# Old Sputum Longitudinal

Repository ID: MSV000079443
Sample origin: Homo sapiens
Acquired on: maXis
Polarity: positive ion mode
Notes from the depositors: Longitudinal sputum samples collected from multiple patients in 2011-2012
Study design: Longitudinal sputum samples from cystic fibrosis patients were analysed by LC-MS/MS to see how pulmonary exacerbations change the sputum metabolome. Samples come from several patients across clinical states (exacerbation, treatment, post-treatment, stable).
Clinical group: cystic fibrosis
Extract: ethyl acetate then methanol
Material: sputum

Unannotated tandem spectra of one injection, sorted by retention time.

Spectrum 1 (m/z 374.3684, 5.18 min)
- MODERATE, 8-33%: 361.0932 / 357.2134 / 331.2084 / 315.2192 / 313.3295 / 276.9415 / 262.9198 / 226.2485 / 209.1235 / 207.0943 / 199.1775 / 149.0838 / 137.0891 / 133.1024 / 119.0818 / 115.0178 / 71.0673
- MAJOR, 33-100%: 312.3243

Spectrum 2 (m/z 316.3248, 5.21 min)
- MODERATE, 8-33%: 314.1467 / 194.0780
- MAJOR, 33-100%: 299.3077 / 298.3028 / 272.2833 / 259.9798 / 257.2570 / 256.2577 / 213.1799 / 197.8939 / 184.0634 / 151.0069 / 136.9216 / 124.9940 / 118.0723 / 108.0800 / 107.0833 / 106.0797

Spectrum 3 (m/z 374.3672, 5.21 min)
- MODERATE, 8-33%: 313.2165 / 312.3720 / 310.3028 / 303.9204 / 298.8845 / 286.3103 / 273.2888 / 230.1408 / 210.9750 / 165.9326 / 161.0307 / 154.9911 / 140.0473 / 131.0721 / 127.0982 / 116.0617 / 95.0531
- MAJOR, 33-100%: 312.3222

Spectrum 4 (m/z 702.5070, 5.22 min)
- MINOR, 0-8%: 499.7873 / 471.4504 / 385.1481 / 376.1661 / 290.2982 / 286.2776 / 263.1073 / 253.0051 / 244.1253 / 197.8043 / 142.9703 / 105.0492 / 104.1024
- MODERATE, 8-33%: 520.2432 / 437.1909 / 289.2875 / 184.0653
- MAJOR, 33-100%: 288.2875

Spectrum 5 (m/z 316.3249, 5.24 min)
- MODERATE, 8-33%: 150.0645 / 113.8558 / 110.9659 / 89.0858
- MAJOR, 33-100%: 298.3040 / 293.1371 / 273.2952 / 257.2664 / 256.2547 / 242.1119 / 210.9690 / 196.1622 / 188.1453 / 161.9534 / 153.0675 / 107.0783 / 106.0805 / 105.8576

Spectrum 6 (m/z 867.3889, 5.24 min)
- MINOR, 0-8%: 750.8011 / 671.9882 / 485.2609 / 456.1628 / 454.2870 / 453.3095 / 452.3127 / 442.4824 / 439.2033 / 390.4680 / 388.3680 / 342.0108 / 280.1826 / 174.9870
- MODERATE, 8-33%: 455.1642 / 437.1878
- MAJOR, 33-100%: 454.1677 / 453.1667

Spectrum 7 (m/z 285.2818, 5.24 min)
- MODERATE, 8-33%: 277.9392 / 255.1709 / 244.2578 / 244.0226 / 226.2486 / 224.9338 / 199.2394 / 168.9084 / 167.9247 / 113.0547 / 112.9828 / 107.0811 / 106.0796 / 104.1003 / 104.0618 / 102.0836 / 100.0682
- MAJOR, 33-100%: 270.2761

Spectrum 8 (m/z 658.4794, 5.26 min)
- MODERATE, 8-33%: 540.1411 / 481.2538 / 456.2809 / 439.2025 / 438.1980 / 437.2352 / 403.1734 / 362.2430 / 337.6970 / 316.9662 / 300.1818 / 285.0217 / 246.2837 / 241.1005 / 217.0721
- MAJOR, 33-100%: 437.1892 / 245.2617 / 244.2595

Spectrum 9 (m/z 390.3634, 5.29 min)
- MODERATE, 8-33%: 388.3831 / 371.8751 / 353.7733 / 329.3175 / 285.2946 / 272.3353 / 268.3314 / 214.8763 / 162.9371 / 149.0167 / 147.1152 / 146.1130 / 132.0927 / 129.0953 / 102.0881 / 48.0186
- MAJOR, 33-100%: 328.3183 / 284.2904

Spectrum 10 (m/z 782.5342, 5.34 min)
- MINOR, 0-8%: 706.2362 / 604.1525 / 522.3462 / 435.5129 / 409.8289 / 403.0065 / 393.2806 / 368.2157 / 345.7779 / 244.1563 / 217.1429 / 216.1414 / 198.7988 / 187.0799
- MODERATE, 8-33%: 438.1971 / 369.3111
- MAJOR, 33-100%: 437.1918 / 368.3110

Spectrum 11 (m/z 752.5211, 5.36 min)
- MODERATE, 8-33%: 713.9755 / 687.0323 / 660.7557 / 550.3572 / 515.7324 / 455.1770 / 454.1844 / 399.2086 / 391.3216 / 325.2912 / 319.1628 / 293.1470 / 292.6771 / 262.0977 / 132.0623 / 119.0796
- MAJOR, 33-100%: 438.1949 / 437.1913

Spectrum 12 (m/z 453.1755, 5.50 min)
- MODERATE, 8-33%: 317.6682 / 312.2871 / 298.9218 / 280.2949 / 255.0404 / 252.2615 / 231.0377 / 226.2514 / 175.1132 / 172.0724 / 167.1597 / 139.1069 / 120.0739 / 112.9933 / 109.0958
- MAJOR, 33-100%: 314.2697 / 313.2686 / 155.0082

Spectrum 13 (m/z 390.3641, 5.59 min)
- MINOR, 0-8%: 337.2196 / 330.3249 / 324.1223 / 302.3041 / 285.2955 / 251.0841 / 240.2637 / 189.9615 / 186.9190 / 178.0477 / 172.9792 / 126.0191
- MODERATE, 8-33%: 329.3221 / 284.2888 / 149.0156 / 146.1101 / 132.0943
- MAJOR, 33-100%: 328.3175

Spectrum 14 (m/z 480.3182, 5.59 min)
- MODERATE, 8-33%: 342.3057 / 340.3346 / 340.2897 / 328.3171 / 310.3098 / 301.1237 / 275.2322 / 185.0820 / 183.1814 / 173.0145 / 161.1263 / 135.1148 / 123.1123 / 104.0984 / 97.0947
- MAJOR, 33-100%: 341.3008 / 339.2856 / 184.0675

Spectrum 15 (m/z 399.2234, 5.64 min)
- MODERATE, 8-33%: 396.3427 / 340.3458 / 312.0800 / 291.8712 / 260.7244 / 239.1706 / 227.1203 / 227.0843 / 181.0311 / 169.0972 / 133.0612 / 128.0644 / 120.0849 / 107.0132
- MAJOR, 33-100%: 397.3509 / 338.3388 / 336.3223 / 105.0627

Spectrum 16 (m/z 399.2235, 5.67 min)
- MAJOR, 33-100%: 397.3422 / 380.3506 / 346.1253 / 338.3399 / 319.3619 / 307.1227 / 296.2865 / 289.0736 / 281.1089 / 242.9141 / 241.0231 / 210.9669 / 195.0574 / 184.0685 / 167.1314 / 129.0501 / 119.0762 / 102.0801

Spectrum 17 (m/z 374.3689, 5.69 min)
- MINOR, 0-8%: 319.1841 / 313.3554 / 287.1857 / 241.1188 / 146.1106 / 129.0930 / 119.0404 / 119.0144 / 112.9848 / 102.0565 / 97.0398
- MODERATE, 8-33%: 356.3472 / 313.3239 / 310.3037 / 211.9901 / 210.0912 / 102.0861
- MAJOR, 33-100%: 312.3221

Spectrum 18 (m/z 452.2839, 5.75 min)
- MODERATE, 8-33%: 450.3048 / 321.1244 / 314.2754 / 245.0803 / 237.2298 / 221.2370 / 203.0316 / 174.9453 / 173.0186 / 166.0324 / 149.0984 / 130.0421 / 115.0627 / 62.0737
- MAJOR, 33-100%: 313.2685 / 311.2581 / 282.2809 / 280.2966

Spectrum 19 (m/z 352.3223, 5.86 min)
- MODERATE, 8-33%: 339.2232 / 338.2895 / 337.3235 / 335.3101 / 324.0971 / 315.2824 / 244.2086 / 184.0683 / 169.0142 / 159.1096 / 151.9664 / 145.0998 / 133.0563 / 106.0762 / 101.9916 / 96.0779
- MAJOR, 33-100%: 336.3237 / 310.3095

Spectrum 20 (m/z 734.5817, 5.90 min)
- MODERATE, 8-33%: 550.6929 / 529.7968 / 521.2134 / 518.4419 / 518.3151 / 504.2974 / 499.7372 / 495.2464 / 459.1669 / 405.1573 / 399.2059 / 387.1528 / 355.2604 / 352.3124 / 323.2095 / 185.0709 / 104.0981
- MAJOR, 33-100%: 184.0685

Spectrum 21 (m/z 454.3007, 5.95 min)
- MODERATE, 8-33%: 420.2076 / 378.2786 / 315.2787 / 314.2693 / 311.2570 / 298.2991 / 282.2818 / 280.2957 / 275.2650 / 270.8629 / 245.1889 / 239.2377 / 185.0765 / 155.0044 / 135.1067 / 124.0087 / 109.0956
- MAJOR, 33-100%: 313.2682

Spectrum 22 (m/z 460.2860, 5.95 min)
- MAJOR, 33-100%: 457.3225 / 418.2298 / 417.2384 / 400.2424 / 399.2364 / 390.2815 / 360.2085 / 356.8445 / 356.3492 / 339.2928 / 338.2820 / 311.2504 / 275.0901 / 191.1808 / 184.0629 / 176.9840 / 165.0798 / 156.0675

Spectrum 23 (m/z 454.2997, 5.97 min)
- MODERATE, 8-33%: 434.1964 / 401.1981 / 336.0936 / 321.1416 / 314.2702 / 313.1977 / 283.2790 / 282.2713 / 280.2937 / 266.0611 / 240.2296 / 230.1371 / 211.7755 / 209.0914 / 184.0661 / 161.9024 / 123.1124
- MAJOR, 33-100%: 313.2696

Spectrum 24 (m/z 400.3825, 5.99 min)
- MODERATE, 8-33%: 397.3507 / 387.6615 / 385.4085 / 384.3741 / 382.3701 / 340.3510 / 327.1233 / 314.1069 / 299.1965 / 264.0560 / 254.2462 / 228.9735 / 191.1147 / 180.9503
- MAJOR, 33-100%: 398.3603 / 339.3438 / 338.3365 / 336.3208

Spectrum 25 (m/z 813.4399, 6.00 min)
- MODERATE, 8-33%: 572.3687 / 558.3147 / 551.3088 / 545.2714 / 542.3195 / 520.3464 / 438.1918 / 401.2209 / 400.2170 / 397.3767 / 397.3463 / 361.1265 / 330.3315 / 184.0683 / 104.1022
- MAJOR, 33-100%: 437.1910 / 399.2154 / 396.3438

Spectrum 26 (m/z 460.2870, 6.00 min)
- MODERATE, 8-33%: 419.2471 / 418.2316 / 339.2157 / 338.2014 / 313.2084 / 291.2318 / 147.1054 / 132.0849
- MAJOR, 33-100%: 417.2377 / 391.1320 / 356.3593 / 349.0661 / 340.2241 / 317.1962 / 292.2937 / 290.2786 / 204.1241 / 104.0994

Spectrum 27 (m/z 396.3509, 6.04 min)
- MAJOR, 33-100%: 379.2352 / 358.2403 / 338.3406 / 331.2132 / 313.1628 / 309.9181 / 296.2787 / 294.8046 / 252.1349 / 228.9767 / 192.9566 / 162.0013 / 155.0043 / 146.1057 / 136.9651 / 124.1099 / 121.0525 / 107.9867

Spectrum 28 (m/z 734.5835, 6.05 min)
- MODERATE, 8-33%: 731.8732 / 700.6571 / 540.3121 / 536.3147 / 502.7169 / 496.3671 / 471.7559 / 400.2133 / 396.3830 / 396.3474 / 380.2470 / 379.1887 / 352.3149 / 315.1800 / 217.0222 / 191.1699 / 185.0680
- MAJOR, 33-100%: 184.0688

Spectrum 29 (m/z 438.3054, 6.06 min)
- MINOR, 0-8%: 422.2573 / 380.3671 / 364.2591 / 356.6715 / 349.2038 / 285.2980 / 282.9863 / 268.2783 / 229.0729 / 228.1236 / 216.9899 / 199.0312 / 184.0655
- MODERATE, 8-33%: 284.2931 / 267.2835 / 155.0047 / 142.0199
- MAJOR, 33-100%: 266.2796

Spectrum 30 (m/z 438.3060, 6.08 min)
- MINOR, 0-8%: 420.2837 / 339.2889 / 339.2083 / 335.1240 / 285.2943 / 269.2918 / 268.2872 / 263.7166 / 256.2010 / 240.0981 / 186.0765 / 184.0708 / 155.0056 / 116.0720 / 98.9759
- MODERATE, 8-33%: 284.2885 / 267.2836
- MAJOR, 33-100%: 266.2792
